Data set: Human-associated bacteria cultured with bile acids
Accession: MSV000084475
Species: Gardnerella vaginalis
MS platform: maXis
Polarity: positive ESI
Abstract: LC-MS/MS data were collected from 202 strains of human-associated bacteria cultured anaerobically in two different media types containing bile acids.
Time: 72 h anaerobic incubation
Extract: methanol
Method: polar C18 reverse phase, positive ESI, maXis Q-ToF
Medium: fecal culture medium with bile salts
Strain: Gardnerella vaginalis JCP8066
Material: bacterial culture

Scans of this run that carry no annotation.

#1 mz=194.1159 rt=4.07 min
very strong	135.0442
strong	107.0503
medium	78.0519, 81.0717, 91.0523, 98.0608, 102.9681, 117.0312, 134.8953, 135.0085, 136.0463, 141.0236, 145.9265, 184.0456, 194.1148
weak	117.9355, 119.1346, 165.0264, 180.9193, 188.9212

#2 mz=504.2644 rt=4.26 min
very strong	504.2635
medium	172.9324, 222.1497, 324.1629, 437.5160, 442.2584, 473.5167, 486.2534, 487.2559
weak	136.9224, 154.0845, 262.1024, 262.1496, 264.9370, 293.0930, 334.1435, 347.1644, 377.0946, 391.1911, 399.8677, 406.2323, 412.0583, 412.9239, 414.9777, 424.2565, 425.2596, 429.2686, 470.2520, 479.2821, 488.2588, 496.2244

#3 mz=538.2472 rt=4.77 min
very strong	538.2424
strong	184.0730, 520.2401
medium	132.9856, 202.9989, 216.9268, 232.8909, 247.0790, 269.0191, 337.1131, 338.1274, 358.8856, 365.0043, 372.9505, 404.9354, 456.7978, 474.2061, 487.3698, 497.0136, 502.2400, 503.2388, 506.1019, 518.3256, 519.3151, 519.7326, 521.2470, 522.4052, 523.2198, 523.2591
weak	466.8303, 522.2451

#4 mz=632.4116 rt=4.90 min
very strong	355.2629
strong	356.2657, 465.2522
medium	373.2728, 374.2800, 431.2761, 432.2780, 447.2398, 466.2565, 483.2603
weak	227.1775, 245.1552, 319.2432, 337.2527, 357.2701, 401.7528, 410.2551, 410.7616, 419.2631, 419.7626, 428.2732, 429.2303, 437.2715, 437.7764, 448.2492, 484.2713

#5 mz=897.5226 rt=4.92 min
very strong	489.2360
strong	490.2399, 491.2344
medium	80.9461, 432.2779, 453.2549, 454.2622, 492.2272, 861.5493, 862.5542
weak	129.1019, 216.1421, 223.1507, 225.1266, 286.1977, 304.1750, 304.6791, 355.2815, 431.2827, 455.2667, 491.3231, 494.0690, 569.1617, 614.8440, 615.8726, 621.3551, 651.3833, 651.9156, 660.3749, 660.8948, 733.6068, 747.8337, 758.3864, 824.4772, 856.5148, 863.5512

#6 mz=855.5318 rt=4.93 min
very strong	447.2432, 465.2525, 855.5295
strong	453.2644
medium	120.0811, 199.0661, 212.1131, 264.0988, 326.1634, 355.2702, 373.2699, 431.2771, 438.2415, 442.9960, 446.9115, 448.2509, 451.2017, 466.2645, 467.2627, 482.2466, 483.2084, 483.2562, 484.2642, 552.3082, 574.7313, 588.6937, 648.0150, 648.3676, 727.9116, 747.1559, 759.9476, 802.7162, 803.4622
weak	432.2642, 573.3354, 838.5365

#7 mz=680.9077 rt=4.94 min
very strong	355.2656
strong	356.2689
medium	120.0766, 121.9003, 195.1374, 199.1456, 245.1492, 259.1682, 273.1883, 283.1288, 324.2339, 337.2616, 373.2786, 379.1947, 401.6995, 428.2604, 431.2811, 435.7218, 441.2912, 447.2463, 448.2461, 456.2365, 456.7661, 465.2500, 466.2509, 469.2422, 518.1617, 538.9752, 620.4515
weak	158.9656, 467.2282, 507.2031, 576.1354, 634.2910, 635.3878, 661.2104

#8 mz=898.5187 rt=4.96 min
very strong	489.2361
strong	490.2441, 491.2325
medium	233.1277, 242.0904, 340.1533, 431.2714, 453.2630, 454.2629, 489.3152, 492.2287, 493.2177, 494.2747, 861.5497
weak	169.1311, 371.4314, 459.0613, 466.2618, 467.2296, 485.1763, 488.0722, 490.9133, 507.1502, 521.2520, 524.2833, 602.2828, 625.2294, 651.9511, 663.3777, 783.2689, 830.7502, 857.4639, 862.5412, 862.9973, 883.5273, 892.4669

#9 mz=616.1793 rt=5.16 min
very strong	539.9985, 557.1711, 558.1698, 616.1760
strong	90.9781, 128.9567, 132.9832, 231.9096, 244.9925, 245.9283, 247.9364, 251.1198, 264.9996, 352.9157, 354.9397, 373.1426, 373.1980, 376.8052, 378.1938, 391.9507, 430.7357, 450.7542, 451.1606, 451.7343, 455.9940, 475.9869, 478.9871, 480.9936, 501.9554, 511.6617, 513.0084, 533.8587, 538.2014, 558.0306, 599.2613, 603.1993

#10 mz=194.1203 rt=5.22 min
very strong	135.0443
strong	107.0493
medium	79.0575, 103.0549, 107.0726, 108.0522, 136.9545, 142.9695, 152.0665, 152.1203, 192.1676
weak	95.0628, 129.9328, 134.0636, 136.0457, 178.0897, 179.0942

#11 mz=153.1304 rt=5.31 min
very strong	79.0533, 125.1080, 151.1220
strong	84.9619, 96.0790, 107.0582, 123.0402

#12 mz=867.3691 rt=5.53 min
very strong	453.1687
strong	454.1711
medium	455.1690, 456.1632
weak	304.9559, 437.1852, 504.8231, 770.7868

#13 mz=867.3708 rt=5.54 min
very strong	453.1672
strong	454.1726
medium	437.1895, 455.1745
weak	80.9480, 438.2073, 439.2116, 770.7397

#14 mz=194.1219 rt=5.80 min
very strong	135.0439
strong	107.0496
medium	84.9553, 98.0729, 105.0721, 113.9409, 119.0878, 136.0484, 149.9411, 154.9640, 158.0946, 159.1199, 177.9124, 194.1186
weak	102.9694, 138.1271

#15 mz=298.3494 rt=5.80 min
very strong	186.2252, 298.3452
medium	102.1290, 102.9683, 119.9528, 158.9261, 160.9545, 190.9683, 211.9540, 212.8909, 213.8929, 214.9189, 229.0878, 252.8345, 254.2967

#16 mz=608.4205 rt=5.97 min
very strong	357.2797
strong	358.2827, 449.2588
medium	275.2019, 339.2685, 403.7689, 412.2687, 431.2460, 450.2615, 467.2670
weak	147.1164, 175.1461, 181.1220, 221.1544, 243.1740, 243.2077, 247.1671, 263.1994, 321.2517, 359.2827, 403.2703, 412.7817, 413.2364, 415.2849, 421.2836, 423.2803, 432.2443, 468.2755

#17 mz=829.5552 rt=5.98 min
very strong	437.2630
strong	437.1920, 438.2669
medium	357.2720, 415.2817, 433.2896, 757.5090
weak	129.1024, 157.1301, 159.0109, 188.9201, 229.1544, 257.1096, 272.1539, 356.2638, 412.1642, 413.1454, 419.2469, 431.2304, 438.2106, 440.2707, 455.2794, 536.8174, 602.1831, 608.8664, 609.3567, 616.8395, 635.3841, 641.8557, 643.5785, 740.5203, 747.0509, 758.5528, 792.5597, 811.5148, 829.5512

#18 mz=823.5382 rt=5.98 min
very strong	823.5339
strong	437.2577
medium	86.0967, 276.1172, 415.2789, 431.2885, 432.2472, 437.1950, 447.2471, 449.2582, 627.8984, 723.3583, 778.0863
weak	128.9539, 218.9303, 321.2371, 431.2478, 433.2960, 433.9922, 434.2941, 437.6948, 446.5348, 454.2992, 502.1525, 505.2377, 551.2540, 573.2346, 602.9042, 609.8730, 658.9874, 661.8174, 677.1975, 698.3583, 717.0947, 757.5349, 807.5967

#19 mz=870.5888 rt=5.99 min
very strong	337.2763
strong	475.2358, 478.2917
medium	173.0197, 216.0645, 338.2817, 417.2360, 438.2639, 460.2834, 473.2466, 474.2488, 476.2354, 477.2348, 479.2978
weak	129.1020, 141.9719, 155.0094, 255.2096, 337.2271, 339.2807, 411.1921, 415.2895, 437.2552, 461.2021, 461.2790, 463.2902, 477.7900, 478.3876, 489.2484, 549.1714, 627.8912, 645.0407, 781.3879, 808.2524, 829.5732, 839.5770

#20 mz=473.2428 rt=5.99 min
very strong	437.2640
strong	80.9482, 82.9450, 413.2357, 415.2816, 431.2466, 432.2503, 433.2952, 438.2631
medium	95.0866, 109.1051, 124.0167, 132.0405, 167.1490, 231.0492, 251.0594, 253.1933, 268.0706, 306.2838, 335.1505, 337.1985, 337.2664, 338.0711, 357.2835, 389.0916, 395.2219, 401.2492, 404.0523, 415.8730, 416.2566, 416.2902, 440.2390, 449.2632, 455.2652, 464.2021, 467.2733

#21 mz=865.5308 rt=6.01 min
very strong	473.2437, 475.2378
strong	80.9459, 337.2747, 437.2632, 474.2487
medium	133.9695, 135.0048, 201.1272, 218.9139, 299.1350, 318.9378, 357.2900, 415.2909, 419.2267, 420.2378, 431.2278, 433.2959, 435.1433, 449.2499, 460.2755, 473.2014, 475.7828, 476.2479, 476.2976, 478.3017, 479.2505, 486.1755, 505.7310, 516.2426, 581.1321, 754.8800, 823.5341, 824.5436, 825.5552, 863.4980

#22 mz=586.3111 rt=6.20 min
very strong	459.2482
strong	104.1059, 518.3181
medium	128.9506, 146.9825, 164.9907, 177.9894, 227.7622, 280.9075, 292.9638, 296.0301, 313.2740, 315.0613, 352.0495, 453.1722, 457.2300, 458.7173, 460.2513, 471.0200, 477.2636, 478.3195, 519.2629, 519.3340, 543.2637
weak	159.1129, 184.8840, 200.9553, 254.0584, 258.9256, 392.8167, 429.0115, 443.8167, 461.2671, 518.4214, 533.1561, 542.7543

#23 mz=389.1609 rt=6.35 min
very strong	211.0247, 247.0471, 305.0686, 323.0752
strong	91.0526, 229.0318, 248.0543, 287.0569, 288.0622
medium	104.0549, 118.9708, 122.0946, 140.9547, 184.8824, 211.0583, 213.0252, 229.0853, 230.0363, 243.0429, 249.0534, 255.0694, 262.9223, 267.0002, 267.0331, 269.0453, 271.0900, 276.0063, 287.7890, 289.0620, 307.0595, 325.0550, 326.0728, 327.0765, 341.1411, 367.8045, 389.1639

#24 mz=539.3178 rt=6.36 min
very strong	539.3190
medium	200.9540, 340.3199, 485.2631
weak	80.9460, 86.0977, 102.0930, 128.1112, 144.0798, 150.1348, 156.0815, 156.9491, 164.9298, 184.0707, 226.9512, 244.9869, 258.2013, 283.2780, 284.2679, 293.2043, 312.8578, 342.3292, 369.6765, 403.1712, 404.7934, 516.6589, 536.4895

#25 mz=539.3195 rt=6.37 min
very strong	539.3197
medium	128.9494, 200.9508
weak	104.1041, 123.1139, 146.9794, 164.9269, 209.0506, 234.9935, 236.8828, 237.1434, 252.8799, 279.1011, 283.2559, 290.8471, 302.1659, 315.1915, 334.0764, 337.2746, 339.2915, 340.3120, 351.1858, 368.3193, 374.8544, 383.3907, 386.9988, 402.2157, 416.8212, 429.7975, 481.2368, 484.2619, 485.2701, 491.2540, 497.2992, 537.2407, 537.4946

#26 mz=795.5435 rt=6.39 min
very strong	795.5430
medium	116.0704, 135.0017, 184.0712, 252.8938, 255.9022, 262.9192, 264.9387, 285.9398, 286.9904, 306.1302, 306.9366, 326.1689, 341.2088, 362.3257, 383.0463, 400.2231, 438.2642, 442.9832, 450.2993, 521.2625, 522.2537, 538.5316, 545.1774, 592.8151, 624.8694, 674.2285, 725.0330, 726.5864, 782.7961
weak	517.5397, 524.9223, 546.7571, 793.5257

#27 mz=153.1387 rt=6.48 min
very strong	153.1373
medium	98.0594, 124.1004, 125.1111
weak	98.0840

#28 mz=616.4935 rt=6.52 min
very strong	279.1528
strong	280.1546, 457.9867, 475.9900
medium	90.9767, 127.0377, 144.1489, 178.9005, 184.8854, 226.9529, 245.9376, 246.1574, 252.9249, 281.1730, 283.9132, 288.9205, 309.9519, 312.9869, 326.8988, 338.2725, 343.1264, 351.9610, 390.8661, 392.8783, 393.9658, 415.9600, 428.2414, 433.7790, 482.3433, 533.0961, 538.7283, 540.0104, 556.4591, 599.8828, 611.2740, 613.3860

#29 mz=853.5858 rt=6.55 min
very strong	853.5800
strong	378.9135
medium	123.0373, 184.0725, 200.9279, 204.0874, 216.9239, 226.9497, 242.9390, 264.9271, 285.1299, 310.9352, 336.9228, 353.1435, 362.9269, 377.2426, 378.2632, 380.0657, 386.8577, 442.7926, 446.9091, 447.9124, 452.8647, 458.7925, 493.8906, 496.3954, 510.8598, 583.0120, 602.1931, 671.6151, 725.5076, 752.5629, 775.0523, 794.5870, 795.5966, 816.5918

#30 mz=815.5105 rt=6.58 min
very strong	184.0725
strong	200.9514
medium	86.0952, 90.9785, 158.9623, 185.0771, 226.9549, 227.9619, 271.1636, 280.9003, 297.1051, 336.9274, 337.2765, 341.2079, 357.0569, 364.7667, 378.9296, 381.2212, 404.9154, 410.9156, 437.2075, 477.1815, 528.6806, 540.7811, 570.1275, 582.8985, 586.9489, 751.4998, 767.5430, 811.5388, 815.5087
weak	324.1656, 353.1157, 355.2658, 405.0458, 603.1171
